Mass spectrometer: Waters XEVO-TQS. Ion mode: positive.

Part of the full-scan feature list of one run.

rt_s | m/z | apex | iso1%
392 | 710.182 | 1.3e7 | -
393 | 798.447 | 1.7e7 | -
395 | 401.971 | 1.3e7 | -
396 | 686.499 | 1.5e7 | -
396 | 750.826 | 1.3e7 | -
396 | 445.885 | 1.3e7 | -
398 | 144.875 | 1.4e7 | -
399 | 402.291 | 1.5e7 | -
399 | 145.067 | 1.4e7 | -
400 | 358.249 | 1.5e7 | -
400 | 144.811 | 1.4e7 | -
400 | 387.760 | 1.3e7 | -
400 | 799.599 | 1.3e7 | -
400 | 621.850 | 1.3e7 | -
401 | 402.099 | 1.6e7 | -
402 | 609.625 | 1.4e7 | -
402 | 402.035 | 1.3e7 | -
403 | 761.259 | 1.5e7 | -
403 | 430.393 | 1.2e7 | -
404 | 144.939 | 1.5e7 | -
404 | 402.355 | 1.5e7 | -
404 | 666.016 | 1.4e7 | -
404 | 430.586 | 1.3e7 | -
404 | 609.753 | 1.2e7 | -
405 | 356.393 | 1.3e7 | -
407 | 268.498 | 1.5e7 | -
407 | 240.522 | 1.5e7 | -
409 | 761.067 | 1.7e7 | -
412 | 686.307 | 1.6e7 | -
412 | 798.383 | 1.6e7 | -
412 | 489.925 | 1.5e7 | -
412 | 239.818 | 1.4e7 | -
413 | 760.747 | 1.7e7 | -
413 | 445.885 | 1.5e7 | -
414 | 760.939 | 1.6e7 | -
414 | 710.246 | 1.3e7 | -
414 | 343.782 | 1.2e7 | -
417 | 446.013 | 1.4e7 | -
417 | 145.067 | 1.4e7 | -
417 | 445.949 | 1.4e7 | -
419 | 760.875 | 1.7e7 | -
419 | 240.522 | 1.3e7 | -
423 | 344.038 | 1.3e7 | -
424 | 343.782 | 1.4e7 | -
424 | 430.714 | 1.2e7 | -
425 | 402.419 | 1.4e7 | -
426 | 710.054 | 1.4e7 | -
427 | 145.131 | 1.4e7 | -
427 | 710.246 | 1.4e7 | -
427 | 430.393 | 1.3e7 | -
429 | 710.182 | 1.4e7 | -
430 | 533.773 | 1.6e7 | -
430 | 356.585 | 1.5e7 | -
433 | 388.592 | 1.4e7 | -
434 | 445.949 | 1.7e7 | -
435 | 402.035 | 1.6e7 | -
435 | 326.626 | 1.6e7 | -
435 | 533.709 | 1.3e7 | -
435 | 180.535 | 1.3e7 | -
437 | 490.437 | 1.3e7 | -
440 | 144.747 | 1.4e7 | -
440 | 430.457 | 1.4e7 | -
440 | 761.195 | 1.3e7 | -
441 | 161.584 | 1.6e7 | -
441 | 446.077 | 1.5e7 | -
443 | 750.634 | 1.6e7 | -
443 | 710.054 | 1.4e7 | -
445 | 751.210 | 1.6e7 | -
445 | 430.393 | 1.5e7 | -
446 | 402.291 | 1.4e7 | -
447 | 750.954 | 1.7e7 | -
447 | 666.400 | 1.4e7 | -
447 | 489.733 | 1.3e7 | -
448 | 161.649 | 1.7e7 | -
449 | 326.754 | 1.5e7 | -
450 | 402.099 | 1.5e7 | -
451 | 340.133 | 1.5e7 | -
451 | 162.289 | 1.5e7 | -
454 | 446.333 | 1.3e7 | -
457 | 760.939 | 1.5e7 | -
458 | 240.458 | 1.5e7 | -
458 | 459.775 | 1.5e7 | -
459 | 343.782 | 1.6e7 | -
459 | 446.013 | 1.5e7 | -
459 | 753.962 | 1.3e7 | -
462 | 344.038 | 1.6e7 | -
462 | 401.971 | 1.4e7 | -
462 | 710.438 | 1.3e7 | -
463 | 327.010 | 1.5e7 | -
464 | 149.932 | 1.6e7 | -
464 | 145.195 | 1.6e7 | -
464 | 233.480 | 1.4e7 | -
465 | 144.811 | 1.7e7 | -
465 | 150.125 | 1.7e7 | -
465 | 149.868 | 1.6e7 | -
465 | 150.317 | 1.4e7 | -
465 | 326.369 | 1.4e7 | -
465 | 327.074 | 1.3e7 | -
466 | 343.974 | 1.7e7 | -
466 | 342.181 | 1.5e7 | -
466 | 144.683 | 1.5e7 | -
467 | 339.365 | 1.6e7 | -
467 | 150.060 | 1.6e7 | -
467 | 430.393 | 1.4e7 | -
469 | 343.846 | 1.7e7 | -
469 | 750.634 | 1.7e7 | -
469 | 750.698 | 1.7e7 | -
469 | 751.210 | 1.6e7 | -
469 | 622.490 | 1.5e7 | -
469 | 753.898 | 1.4e7 | -
469 | 446.269 | 1.4e7 | -
469 | 235.528 | 1.3e7 | -
469 | 445.885 | 1.3e7 | -
470 | 750.826 | 1.7e7 | -
470 | 751.146 | 1.7e7 | -
470 | 710.118 | 1.7e7 | -
471 | 750.762 | 1.6e7 | -
471 | 515.786 | 1.3e7 | -
473 | 343.526 | 1.3e7 | -
475 | 145.131 | 1.7e7 | -
475 | 322.721 | 1.7e7 | -
475 | 402.227 | 1.6e7 | -
475 | 326.818 | 1.5e7 | -
475 | 487.621 | 1.5e7 | -
475 | 343.590 | 1.5e7 | -
475 | 326.754 | 1.3e7 | -
477 | 324.385 | 1.5e7 | -
478 | 326.433 | 1.6e7 | -
478 | 270.290 | 1.3e7 | -
480 | 326.498 | 1.6e7 | -
481 | 754.154 | 1.3e7 | -
481 | 446.269 | 1.3e7 | -
482 | 322.528 | 1.6e7 | -
482 | 325.089 | 1.5e7 | -
482 | 162.289 | 1.5e7 | -
482 | 324.321 | 1.5e7 | -
483 | 322.592 | 1.6e7 | -
483 | 326.946 | 1.5e7 | -
483 | 388.016 | 1.5e7 | -
484 | 402.099 | 1.5e7 | -
484 | 446.333 | 1.5e7 | -
484 | 358.441 | 1.4e7 | -
485 | 446.205 | 1.7e7 | -
485 | 754.346 | 1.4e7 | -
485 | 751.210 | 1.3e7 | -
486 | 240.010 | 1.4e7 | -
486 | 402.035 | 1.3e7 | -
487 | 144.747 | 1.6e7 | -
487 | 754.026 | 1.4e7 | -
488 | 665.824 | 1.6e7 | -
488 | 150.317 | 1.4e7 | -
488 | 622.554 | 1.2e7 | -
489 | 181.239 | 1.6e7 | -
489 | 445.949 | 1.5e7 | -
490 | 240.330 | 1.6e7 | -
490 | 240.074 | 1.6e7 | -
490 | 322.977 | 1.5e7 | -
490 | 327.010 | 1.4e7 | -
490 | 322.464 | 1.4e7 | -
490 | 343.526 | 1.2e7 | -
492 | 754.218 | 1.5e7 | -
492 | 235.464 | 1.3e7 | -
492 | 754.410 | 1.3e7 | -
493 | 250.381 | 1.7e7 | -
493 | 402.355 | 1.3e7 | -
493 | 324.321 | 1.2e7 | -
494 | 343.654 | 1.5e7 | -
494 | 486.917 | 1.2e7 | -
495 | 326.690 | 1.6e7 | -
495 | 149.740 | 1.3e7 | -
496 | 322.656 | 1.7e7 | -
496 | 388.400 | 1.6e7 | -
497 | 709.990 | 1.7e7 | -
497 | 343.590 | 1.3e7 | -
498 | 621.722 | 1.5e7 | -
499 | 710.310 | 1.6e7 | -
500 | 709.925 | 1.5e7 | -
500 | 710.502 | 1.1e7 | -
502 | 754.282 | 1.7e7 | -
502 | 240.010 | 1.5e7 | -
502 | 402.291 | 1.5e7 | -
502 | 236.168 | 1.4e7 | -
502 | 144.619 | 1.3e7 | -
504 | 326.305 | 1.2e7 | -
505 | 343.590 | 1.3e7 | -
505 | 233.416 | 1.2e7 | -
507 | 665.952 | 1.7e7 | -
507 | 622.490 | 1.6e7 | -
508 | 577.748 | 1.6e7 | -
508 | 753.898 | 1.5e7 | -
508 | 709.798 | 1.2e7 | -
508 | 754.474 | 1.2e7 | -
509 | 239.946 | 1.4e7 | -
510 | 754.410 | 1.3e7 | -
510 | 324.321 | 1.2e7 | -
511 | 446.141 | 1.6e7 | -
511 | 149.996 | 1.6e7 | -
511 | 161.584 | 1.5e7 | -
511 | 753.834 | 1.4e7 | -
511 | 577.684 | 1.4e7 | -
511 | 235.464 | 1.3e7 | -
512 | 446.397 | 1.3e7 | -
512 | 343.654 | 1.3e7 | -
512 | 685.091 | 1.2e7 | -
513 | 233.480 | 1.7e7 | -
513 | 235.528 | 1.7e7 | -
513 | 326.946 | 1.3e7 | -
514 | 490.437 | 1.6e7 | -
514 | 234.184 | 1.5e7 | -
514 | 445.821 | 1.4e7 | -
514 | 533.645 | 1.2e7 | -
514 | 487.109 | 1.1e7 | -
516 | 117.729 | 1.4e7 | -
516 | 710.438 | 1.3e7 | -
516 | 666.528 | 1.3e7 | -
516 | 515.338 | 1.1e7 | -
517 | 339.365 | 1.2e7 | -
517 | 621.658 | 1.1e7 | -
518 | 401.907 | 1.2e7 | -
518 | 233.416 | 1.2e7 | -
518 | 515.146 | 1.1e7 | -
519 | 533.773 | 1.7e7 | -
519 | 343.718 | 1.2e7 | -
520 | 666.400 | 1.6e7 | -
520 | 401.971 | 1.3e7 | -
520 | 515.466 | 1.3e7 | -
520 | 164.017 | 1.3e7 | -
520 | 666.592 | 1.2e7 | -
521 | 754.154 | 1.4e7 | -
521 | 486.917 | 1.2e7 | -
522 | 665.888 | 1.6e7 | -
522 | 622.554 | 1.4e7 | -
523 | 150.317 | 1.6e7 | -
523 | 446.269 | 1.5e7 | -
523 | 578.580 | 1.4e7 | -
523 | 388.016 | 1.4e7 | -
523 | 326.369 | 1.2e7 | -
524 | 445.757 | 1.2e7 | -
524 | 149.676 | 1.2e7 | -
525 | 343.782 | 1.2e7 | -
526 | 798.319 | 1.2e7 | -
526 | 685.987 | 1.1e7 | -
528 | 621.786 | 1.7e7 | -
528 | 359.594 | 1.3e7 | -
529 | 358.377 | 1.3e7 | -
530 | 754.090 | 1.5e7 | -
530 | 798.191 | 1.2e7 | -
530 | 753.770 | 1.1e7 | -
532 | 162.289 | 1.7e7 | -
532 | 240.010 | 1.4e7 | -
534 | 666.272 | 1.7e7 | -
534 | 489.733 | 1.5e7 | -
535 | 149.868 | 1.6e7 | -
535 | 150.253 | 1.6e7 | -
535 | 490.501 | 1.4e7 | -
536 | 180.663 | 1.7e7 | -
536 | 489.669 | 1.2e7 | -
536 | 164.017 | 1.2e7 | -
537 | 164.081 | 1.2e7 | -
539 | 150.189 | 1.7e7 | -
540 | 180.727 | 1.6e7 | -
540 | 149.804 | 1.6e7 | -
540 | 181.239 | 1.5e7 | -
540 | 179.382 | 1.5e7 | -
540 | 666.464 | 1.5e7 | -
545 | 253.261 | 1.7e7 | -
545 | 324.385 | 1.4e7 | -
546 | 322.977 | 1.5e7 | -
547 | 334.692 | 1.7e7 | -
547 | 322.913 | 1.6e7 | -
548 | 750.890 | 1.6e7 | -
549 | 326.561 | 1.6e7 | -
549 | 750.954 | 1.5e7 | -
549 | 326.498 | 1.5e7 | -
551 | 326.818 | 1.5e7 | -
553 | 342.181 | 1.6e7 | -
554 | 612.249 | 1.7e7 | -
554 | 611.545 | 1.6e7 | -
554 | 326.433 | 1.6e7 | -
554 | 611.609 | 1.6e7 | -
555 | 611.289 | 1.7e7 | -
555 | 611.481 | 1.6e7 | -
556 | 343.654 | 1.7e7 | -
556 | 387.952 | 1.7e7 | -
556 | 611.673 | 1.6e7 | -
580 | 487.813 | 1.5e7 | -
581 | 516.554 | 1.7e7 | -
581 | 516.618 | 1.5e7 | -
589 | 799.087 | 1.6e7 | -
593 | 798.703 | 1.4e7 | -
594 | 687.523 | 1.4e7 | -
597 | 516.618 | 1.5e7 | -
600 | 798.959 | 1.5e7 | -
605 | 798.767 | 1.6e7 | -
607 | 240.522 | 1.7e7 | -
614 | 796.015 | 1.6e7 | -
620 | 810.160 | 1.7e7 | -
620 | 460.287 | 1.7e7 | -
626 | 267.922 | 1.7e7 | -
629 | 570.771 | 1.5e7 | -
630 | 268.434 | 1.6e7 | -
634 | 538.190 | 1.7e7 | -
636 | 835.122 | 1.6e7 | -
639 | 268.370 | 1.6e7 | -
642 | 460.480 | 1.7e7 | -
642 | 609.305 | 1.6e7 | -
643 | 460.352 | 1.7e7 | -
650 | 761.131 | 1.7e7 | -
652 | 334.756 | 1.7e7 | -
653 | 538.254 | 1.6e7 | -
654 | 402.163 | 1.7e7 | -
656 | 834.610 | 1.6e7 | -
658 | 834.930 | 1.6e7 | -
660 | 326.241 | 1.6e7 | -
660 | 326.177 | 1.5e7 | -
663 | 402.099 | 1.5e7 | -
665 | 239.754 | 1.6e7 | -
665 | 334.756 | 1.6e7 | -
671 | 326.433 | 1.6e7 | -
674 | 485.700 | 1.5e7 | -
675 | 268.370 | 1.7e7 | -
675 | 538.254 | 1.7e7 | -
675 | 402.035 | 1.6e7 | -
676 | 460.608 | 1.5e7 | -
677 | 326.305 | 1.6e7 | -
679 | 402.163 | 1.6e7 | -
679 | 761.259 | 1.4e7 | -
681 | 402.483 | 1.5e7 | -
682 | 687.267 | 1.6e7 | -
682 | 761.131 | 1.6e7 | -
684 | 570.771 | 1.6e7 | -
685 | 402.419 | 1.5e7 | -
686 | 542.606 | 1.6e7 | -
686 | 613.337 | 1.6e7 | -
686 | 267.986 | 1.5e7 | -
690 | 570.003 | 1.4e7 | -
697 | 570.707 | 1.6e7 | -
700 | 487.941 | 1.5e7 | -
701 | 760.875 | 1.6e7 | -
702 | 613.273 | 1.6e7 | -
703 | 326.113 | 1.5e7 | -
709 | 326.498 | 1.5e7 | -
709 | 402.483 | 1.5e7 | -
709 | 240.586 | 1.3e7 | -
710 | 326.177 | 1.4e7 | -
711 | 541.902 | 1.5e7 | -
711 | 401.971 | 1.5e7 | -
712 | 267.922 | 1.6e7 | -
712 | 268.114 | 1.5e7 | -
712 | 761.003 | 1.4e7 | -
714 | 487.941 | 1.5e7 | -
715 | 760.875 | 1.7e7 | -
715 | 267.986 | 1.4e7 | -
717 | 570.707 | 1.6e7 | -
718 | 488.005 | 1.3e7 | -
718 | 402.548 | 1.2e7 | -
719 | 402.035 | 1.5e7 | -
720 | 460.608 | 1.5e7 | -
720 | 305.692 | 1.5e7 | -
724 | 268.434 | 1.5e7 | -
724 | 570.835 | 1.4e7 | -
725 | 362.794 | 1.3e7 | -
725 | 687.267 | 1.3e7 | -
727 | 485.700 | 1.7e7 | -
729 | 487.941 | 1.5e7 | -
730 | 537.934 | 1.4e7 | -
731 | 760.939 | 1.4e7 | -
733 | 326.049 | 1.5e7 | -
733 | 325.985 | 1.4e7 | -
736 | 267.922 | 1.4e7 | -
736 | 537.677 | 1.3e7 | -
738 | 541.902 | 1.4e7 | -
740 | 537.805 | 1.3e7 | -
742 | 402.548 | 1.3e7 | -
743 | 268.114 | 1.7e7 | -
743 | 570.835 | 1.4e7 | -
743 | 761.003 | 1.3e7 | -
745 | 267.986 | 1.5e7 | -
745 | 570.771 | 1.4e7 | -
746 | 542.670 | 1.4e7 | -
746 | 537.293 | 1.3e7 | -
747 | 268.434 | 1.5e7 | -
747 | 326.241 | 1.5e7 | -
747 | 488.005 | 1.4e7 | -
748 | 687.203 | 1.5e7 | -
749 | 516.746 | 1.4e7 | -
750 | 239.754 | 1.7e7 | -
753 | 760.747 | 1.5e7 | -
754 | 401.907 | 1.4e7 | -
755 | 485.700 | 1.5e7 | -
755 | 569.939 | 1.4e7 | -
760 | 687.203 | 1.6e7 | -
760 | 612.633 | 1.4e7 | -
760 | 267.922 | 1.3e7 | -
761 | 488.261 | 1.3e7 | -
767 | 760.683 | 1.7e7 | -
767 | 388.720 | 1.5e7 | -
767 | 240.586 | 1.3e7 | -
767 | 613.145 | 1.2e7 | -
768 | 760.747 | 1.5e7 | -
